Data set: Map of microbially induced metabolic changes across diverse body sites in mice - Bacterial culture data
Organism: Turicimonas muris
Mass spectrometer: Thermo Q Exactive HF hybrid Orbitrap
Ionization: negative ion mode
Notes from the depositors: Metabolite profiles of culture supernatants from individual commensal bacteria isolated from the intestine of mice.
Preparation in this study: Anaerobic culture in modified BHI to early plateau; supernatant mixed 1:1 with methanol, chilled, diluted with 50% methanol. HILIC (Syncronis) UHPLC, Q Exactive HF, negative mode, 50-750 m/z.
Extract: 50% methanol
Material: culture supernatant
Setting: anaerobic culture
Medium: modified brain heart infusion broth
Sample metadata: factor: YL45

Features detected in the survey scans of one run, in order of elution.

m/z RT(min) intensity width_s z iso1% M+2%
57.975 1.07 8.5e3 15 - - -
94.004 1.08 7.1e4 10 1 4 -
118.926 1.08 9.8e3 13 - - -
157.872 1.11 1.4e4 6 - - -
133.050 1.11 1.4e4 8 - - -
157.871 1.11 1.1e4 11 - - -
109.999 1.11 9.9e3 5 - - -
179.055 1.12 6.1e4 8 1 5 -
151.947 1.12 1.9e4 12 - - -
115.040 1.12 1.8e4 8 - - -
112.017 1.12 1.2e4 12 - - -
215.972 1.12 9.4e3 8 - - -
90.009 1.13 5.8e4 5 - - -
186.113 1.13 1.3e4 14 1 15 -
73.029 1.13 1.0e4 8 - - -
83.025 1.16 2.9e4 3 - - -
428.184 1.16 2.1e4 11 1 22 -
102.985 1.17 1.5e4 5 - - -
244.003 1.17 9.2e3 33 - - -
440.968 1.17 8.3e3 10 - - -
131.034 1.19 2.8e4 12 - - -
100.926 1.23 2.1e4 17 - - -
209.045 1.23 1.0e4 8 - - -
83.025 1.25 5.2e4 21 - - -
163.897 1.26 1.4e4 33 - - -
93.009 1.26 9.1e3 8 - - -
262.144 1.28 1.3e4 8 1 17 -
115.897 1.31 1.4e4 11 - - -
329.809 1.31 1.1e4 33 - - -
111.008 1.31 9.8e3 5 - - -
212.038 1.31 7.6e3 8 - - -
287.087 1.32 1.3e4 17 - - -
166.050 1.32 9.5e3 8 - - -
142.032 1.36 3.4e4 7 1 6 -
186.022 1.36 3.4e4 7 1 6 -
100.926 1.36 1.9e4 12 - - -
100.914 1.36 1.8e4 13 - - -
186.076 1.37 7.0e4 7 1 9 -
84.009 1.37 2.8e4 16 - - -
146.927 1.37 1.6e4 15 - - -
241.107 1.37 8.2e3 22 - - -
173.925 1.38 4.9e4 14 - - -
328.808 1.38 4.1e4 38 - - -
142.087 1.38 2.1e4 8 - - -
141.019 1.40 2.4e4 12 - - -
202.907 1.40 1.8e4 24 - - -
212.936 1.40 1.6e4 22 - - -
93.009 1.41 1.1e4 7 - - -
218.085 1.41 1.0e4 9 - - -
344.123 1.42 1.6e4 9 1 21 -
141.019 1.43 2.5e4 15 - - -
172.061 1.43 9.6e3 7 - - -
129.055 1.43 9.5e3 17 - - -
158.045 1.46 6.2e4 8 1 6 -
95.025 1.46 1.3e4 27 - - -
114.056 1.47 3.0e4 8 - - -
281.123 1.47 2.9e4 16 1 14 -
310.840 1.47 2.2e4 28 - - -
251.947 1.47 8.1e3 11 - - -
184.006 1.47 8.0e3 5 - - -
259.107 1.49 1.5e4 14 - - -
273.901 1.50 7.8e3 5 - - -
490.082 1.50 7.8e3 44 - - -
218.048 1.51 2.3e4 8 1 12 -
93.009 1.51 2.0e4 6 - - -
100.926 1.51 1.6e4 5 - - -
119.036 1.51 8.4e3 8 - - -
343.138 1.52 6.1e4 16 - - -
154.050 1.52 2.3e4 11 1 9 -
234.112 1.52 2.0e4 10 1 12 -
297.133 1.52 1.1e4 13 - - -
251.921 1.54 9.2e3 27 - - -
84.009 1.55 7.7e4 7 - - -
115.943 1.55 2.2e4 8 - - -
61.988 1.55 1.8e4 58 - - -
246.846 1.55 1.8e4 17 - - -
100.926 1.56 1.6e4 5 - - -
120.996 1.56 8.2e3 11 - - -
306.093 1.57 4.0e4 23 - - -
115.897 1.57 2.2e4 7 - - -
152.035 1.57 1.5e4 6 - - -
204.040 1.57 1.3e4 10 - - -
382.197 1.57 9.6e3 12 1 26 -
181.939 1.57 9.1e3 16 - - -
75.008 1.57 8.3e3 9 - - -
83.025 1.59 5.4e4 8 - - -
139.944 1.59 3.0e4 20 - - -
100.952 1.59 2.7e4 6 - - -
84.990 1.59 1.6e4 14 - - -
344.141 1.59 9.7e3 15 - - -
93.009 1.60 3.6e4 11 - - -
100.914 1.60 3.0e4 8 - - -
234.076 1.60 2.6e4 8 1 12 -
146.927 1.60 2.3e4 36 - - -
244.849 1.60 2.2e4 11 - - -
257.113 1.60 8.5e3 9 - - -
115.944 1.61 2.4e4 8 - - -
215.001 1.61 1.2e4 32 - - -
100.926 1.62 1.4e4 5 - - -
131.034 1.64 4.3e4 11 - - -
237.978 1.64 3.3e4 5 - - -
173.962 1.64 3.1e4 8 - - -
190.964 1.64 1.6e4 15 - - -
157.967 1.64 8.6e3 9 - - -
257.149 1.64 8.5e3 13 - - -
191.973 1.64 7.7e3 5 - - -
241.118 1.65 4.2e4 9 1 14 -
115.943 1.65 2.5e4 8 - - -
269.916 1.65 1.5e4 5 - - -
184.097 1.66 4.1e4 7 1 9 -
144.891 1.66 1.5e4 11 - - -
202.108 1.66 1.1e4 12 - - -
100.914 1.67 3.0e4 5 - - -
172.007 1.67 2.6e4 5 - - -
115.897 1.67 2.5e4 5 - - -
116.995 1.67 2.0e4 3 - - -
100.926 1.67 1.8e4 17 - - -
144.066 1.67 1.7e4 9 - - -
309.999 1.67 8.3e3 4 - - -
184.061 1.69 1.8e4 12 - - -
117.042 1.70 5.0e4 4 - - -
116.995 1.70 4.0e4 2 - - -
144.955 1.70 1.4e4 20 - - -
271.931 1.71 1.3e4 7 - - -
118.004 1.71 8.1e3 16 - - -
154.974 1.72 9.6e3 7 - - -
261.941 1.72 8.5e3 6 - - -
277.859 1.73 7.6e4 19 - - -
279.856 1.73 7.2e4 19 1 6 30
117.027 1.73 2.0e4 3 - - -
241.883 1.74 1.8e4 16 - - -
73.041 1.74 1.0e4 7 - - -
259.771 1.74 9.1e3 9 - - -
116.686 1.74 9.0e3 4 - - -
116.681 1.75 1.2e4 5 - - -
171.830 1.77 2.7e4 19 - - -
273.977 1.77 2.0e4 9 - - -
117.358 1.77 1.2e4 5 - - -
259.031 1.77 1.1e4 14 - - -
169.834 1.78 3.8e4 20 - - -
117.045 1.78 1.9e4 6 - - -
117.998 1.78 8.5e3 3 - - -
117.001 1.78 8.3e3 14 - - -
117.011 1.79 2.7e4 4 - - -
235.045 1.79 1.9e4 12 - - -
117.066 1.79 1.4e4 4 - - -
120.996 1.79 8.2e3 9 - - -
118.004 1.79 8.2e3 6 - - -
100.914 1.80 3.5e4 4 - - -
96.960 1.80 1.7e4 23 - - -
274.999 1.80 8.6e3 6 - - -
117.042 1.81 7.3e4 3 - - -
316.868 1.81 1.4e4 14 - - -
74.033 1.82 4.1e4 14 - - -
117.010 1.82 3.6e4 3 - - -
257.946 1.82 1.9e4 17 - - -
73.018 1.82 1.3e4 8 - - -
128.928 1.82 1.1e4 31 - - -
227.012 1.82 1.1e4 6 - - -
216.884 1.82 1.0e4 6 - - -
243.880 1.82 1.0e4 9 - - -
214.917 1.82 9.3e3 7 - - -
413.008 1.82 8.3e3 3 - - -
217.003 1.82 7.8e3 4 - - -
275.864 1.82 7.7e3 3 - - -
117.027 1.83 3.2e4 6 - - -
117.008 1.83 3.0e4 4 - - -
118.025 1.83 1.4e4 15 - - -
178.940 1.83 1.2e4 26 - - -
124.954 1.83 1.2e4 16 - - -
200.941 1.84 1.3e4 17 - - -
100.952 1.85 3.1e4 6 - - -
173.828 1.85 1.4e4 22 - - -
271.962 1.85 1.2e4 15 - - -
238.925 1.85 9.8e3 10 - - -
202.035 1.85 9.2e3 15 - - -
154.943 1.85 8.3e3 10 - - -
288.964 1.86 3.4e4 15 - - -
136.862 1.86 2.6e4 14 - - -
198.933 1.86 2.2e4 12 - - -
298.964 1.86 2.2e4 14 - - -
116.681 1.86 1.9e4 7 - - -
116.686 1.86 1.5e4 3 - - -
236.917 1.86 1.5e4 12 1 12 -
136.892 1.86 9.9e3 21 - - -
134.864 1.87 4.7e4 30 - - -
296.966 1.87 4.2e4 15 - - -
171.831 1.87 4.1e4 19 - - -
317.967 1.87 3.9e4 8 - - -
155.939 1.87 2.3e4 19 - - -
215.936 1.87 1.8e4 14 - - -
527.249 1.87 1.7e4 16 - - -
333.962 1.87 1.6e4 12 - - -
397.034 1.87 1.6e4 16 - - -
356.951 1.87 1.3e4 12 - - -
226.801 1.87 1.1e4 18 - - -
116.713 1.87 9.8e3 6 - - -
232.938 1.87 9.5e3 12 - - -
287.956 1.87 9.1e3 12 - - -
224.802 1.88 2.6e4 22 - - -
226.071 1.88 2.0e4 9 - - -
279.008 1.88 1.5e4 18 - - -
116.687 1.88 1.2e4 9 - - -
144.030 1.88 9.2e3 11 - - -
456.876 1.88 8.9e3 4 - - -
100.914 1.89 2.9e4 3 - - -
117.358 1.89 1.7e4 8 - - -
117.352 1.89 1.5e4 14 - - -
109.933 1.89 1.5e4 22 - - -
73.018 1.89 1.2e4 7 - - -
412.052 1.89 1.2e4 6 - - -
380.712 1.89 1.2e4 4 - - -
410.051 1.89 9.7e3 3 1 43 -
226.799 1.89 9.4e3 8 - - -
426.068 1.89 8.1e3 3 - - -
117.010 1.90 3.8e4 5 - - -
174.977 1.90 1.6e4 26 - - -
261.941 1.90 8.1e3 10 - - -
83.025 1.92 3.1e4 11 - - -
84.009 1.93 4.0e4 8 - - -
117.011 1.93 2.9e4 9 - - -
100.914 1.93 2.9e4 3 - - -
117.029 1.93 2.3e4 5 - - -
117.928 1.93 1.3e4 6 - - -
384.855 1.93 1.2e4 22 - - -
300.904 1.93 9.1e3 23 - - -
237.914 1.94 3.8e4 12 - - -
136.861 1.94 1.0e4 7 - - -
134.865 1.95 3.5e4 24 - - -
153.868 1.96 6.0e4 20 - - -
100.952 1.96 2.4e4 10 - - -
85.999 1.96 1.9e4 7 - - -
144.955 1.96 9.0e3 22 - - -
155.865 1.97 3.4e4 20 - - -
100.926 1.97 1.4e4 6 - - -
139.001 1.99 5.8e4 8 1 5 -
185.006 2.00 4.2e4 30 - - -
284.931 2.00 4.0e4 28 1 6 -
117.042 2.01 4.3e4 5 - - -
100.926 2.01 1.3e4 5 - - -
75.008 2.01 1.0e4 10 - - -
490.082 2.01 7.6e3 19 - - -
144.066 2.02 3.3e4 16 - - -
100.914 2.02 1.9e4 10 - - -
224.017 2.02 1.7e4 19 - - -
115.897 2.02 1.6e4 17 - - -
117.918 2.04 6.7e4 5 - - -
139.001 2.04 5.4e4 10 - - -
154.974 2.04 1.1e4 18 - - -
83.025 2.07 5.5e4 20 - - -
230.102 2.07 1.2e4 12 - - -
253.793 2.07 1.1e4 21 - - -
201.858 2.09 2.3e4 74 - - -
100.926 2.10 1.7e4 11 - - -
297.732 2.12 1.0e4 15 1 20 -
295.735 2.12 8.4e3 15 - - -
173.925 2.14 2.3e4 10 - - -
84.990 2.14 1.2e4 19 - - -
227.103 2.15 1.9e4 14 1 13 -
212.055 2.15 1.7e4 8 - - -
116.996 2.15 1.0e4 6 - - -
192.066 2.18 2.0e4 10 - - -
198.863 2.18 1.1e4 73 - - -
100.926 2.19 1.4e4 4 - - -
138.019 2.19 1.4e4 35 - - -
144.045 2.19 8.1e3 17 - - -
100.914 2.20 1.5e4 20 - - -
226.119 2.21 4.0e4 25 - - -
190.050 2.21 1.5e4 9 - - -
146.927 2.23 1.6e4 11 - - -
259.042 2.23 9.3e3 18 - - -
100.926 2.26 1.4e4 4 - - -
232.824 2.28 7.6e3 53 - - -
117.919 2.31 6.3e4 44 - - -
345.129 2.31 1.5e4 14 - - -
325.012 2.31 1.1e4 14 - - -
218.959 2.33 4.1e4 17 1 4 -
204.050 2.33 1.2e4 23 - - -
361.160 2.33 1.0e4 13 1 19 -
261.058 2.33 1.0e4 17 - - -
59.013 2.34 5.9e4 16 - - -
293.074 2.34 2.7e4 17 1 13 -
451.181 2.34 2.7e4 11 - - -
467.212 2.35 2.1e4 13 1 24 -
101.024 2.35 1.7e4 17 - - -
226.084 2.35 9.6e3 17 - - -
367.110 2.35 9.4e3 11 - - -
275.102 2.35 7.8e3 18 - - -
332.085 2.36 1.3e4 18 1 22 -
310.103 2.36 1.1e4 17 - - -
309.105 2.36 1.1e4 24 - - -
119.058 2.36 8.1e3 17 - - -
187.021 2.38 4.4e4 24 1 6 -
117.928 2.38 1.7e4 38 - - -
100.926 2.38 1.6e4 12 - - -
259.074 2.38 1.3e4 18 - - -
141.019 2.38 1.2e4 9 - - -
326.134 2.39 1.3e4 20 1 17 -
348.116 2.42 7.8e3 19 - - -
83.025 2.43 6.2e4 14 - - -
201.957 2.44 2.3e4 24 - - -
100.914 2.48 1.6e4 34 - - -
343.149 2.49 3.2e4 17 - - -
117.928 2.52 1.8e4 9 - - -
90.009 2.53 3.5e4 40 1 2 -
84.990 2.53 1.6e4 11 - - -
83.025 2.55 6.1e4 5 - - -
206.081 2.55 3.3e4 14 - - -
310.840 2.57 1.2e4 70 - - -
146.927 2.59 1.7e4 23 - - -
202.108 2.60 4.2e4 15 - - -
297.732 2.62 1.2e4 45 1 17 53
295.735 2.62 1.0e4 32 - - -
139.944 2.64 4.9e4 22 - - -
69.009 2.64 9.4e3 11 - - -
83.025 2.66 5.5e4 3 - - -
88.040 2.67 3.9e4 13 - - -
100.926 2.69 1.3e4 4 - - -
313.835 2.71 2.3e4 70 - - -
146.927 2.71 1.3e4 9 - - -
190.053 2.72 7.3e4 13 - - -
192.066 2.72 4.9e4 18 - - -
131.054 2.72 7.8e3 13 - - -
229.118 2.73 7.6e3 20 - - -
281.086 2.74 3.4e4 20 1 13 -
100.926 2.74 1.5e4 4 - - -
190.017 2.79 8.6e3 15 - - -
328.808 2.81 2.6e4 71 - - -
260.103 2.82 9.7e3 25 - - -
218.816 2.85 1.0e4 47 - - -
116.035 2.87 1.9e4 7 - - -
229.036 2.88 1.1e4 12 - - -
83.025 2.90 6.5e4 14 - - -
139.944 2.90 5.5e4 18 - - -
251.947 2.90 2.9e4 36 1 8 -
155.873 2.90 2.7e4 26 - - -
221.949 2.90 1.8e4 13 - - -
161.045 2.90 1.6e4 17 - - -
198.022 2.90 1.5e4 11 - - -
146.927 2.90 1.3e4 8 - - -
216.087 2.90 1.3e4 14 - - -
313.049 2.90 1.2e4 11 - - -
197.056 2.91 5.5e4 16 1 8 -
176.038 2.91 2.9e4 14 1 7 -
190.011 2.91 1.5e4 13 - - -
247.809 2.91 1.5e4 24 - - -
155.865 2.92 2.2e4 31 - - -
178.880 2.92 8.2e3 24 - - -
184.043 2.92 8.0e3 11 - - -
244.027 2.92 7.6e3 14 - - -
253.793 2.93 1.3e4 32 - - -
157.871 2.93 1.2e4 14 - - -
157.870 2.93 7.7e3 9 - - -
259.074 2.95 7.8e4 21 1 10 7
100.926 2.95 1.4e4 3 - - -
84.990 2.96 2.2e4 29 - - -
176.874 2.96 1.2e4 34 - - -
255.790 2.97 7.8e3 27 - - -
83.025 3.00 6.2e4 8 - - -
57.975 3.00 2.0e4 48 - - -
212.936 3.00 1.6e4 69 - - -
100.926 3.00 1.3e4 5 - - -
100.914 3.01 1.4e4 6 - - -
225.914 3.01 1.4e4 28 - - -
204.904 3.01 1.2e4 28 - - -
157.872 3.01 9.8e3 8 - - -
188.092 3.02 1.7e4 17 - - -
146.927 3.02 1.2e4 5 - - -
85.999 3.03 1.5e4 30 - - -
188.056 3.05 2.7e4 17 - - -
202.907 3.06 3.7e4 35 - - -
240.134 3.06 7.7e3 24 - - -
244.075 3.07 2.6e4 21 1 10 7
106.041 3.15 1.1e4 72 - - -
309.108 3.15 7.6e3 11 - - -
100.926 3.17 2.1e4 3 - - -
138.019 3.19 2.9e4 7 - - -
160.061 3.19 9.4e3 14 - - -
100.926 3.21 3.0e4 4 - - -
312.119 3.21 3.0e4 7 1 12 -
334.101 3.21 2.1e4 6 - - -
333.092 3.21 1.1e4 14 - - -
183.113 3.21 8.4e3 7 - - -
140.952 3.21 8.2e3 10 - - -
228.931 3.21 8.1e3 10 - - -
139.975 3.21 7.8e3 5 - - -
169.025 3.22 3.4e4 6 - - -
191.007 3.22 3.2e4 5 - - -
295.090 3.22 2.5e4 8 1 12 -
146.923 3.22 1.6e4 5 - - -
139.001 3.22 1.2e4 10 - - -
140.944 3.22 1.1e4 20 - - -
323.968 3.22 1.1e4 6 - - -
267.942 3.22 9.4e3 5 - - -
298.004 3.22 8.9e3 6 - - -
103.956 3.22 8.1e3 12 - - -
111.020 3.24 7.8e4 9 1 3 -
135.894 3.24 6.2e4 11 - - -
117.055 3.24 3.7e4 6 - - -
181.939 3.24 3.5e4 7 - - -
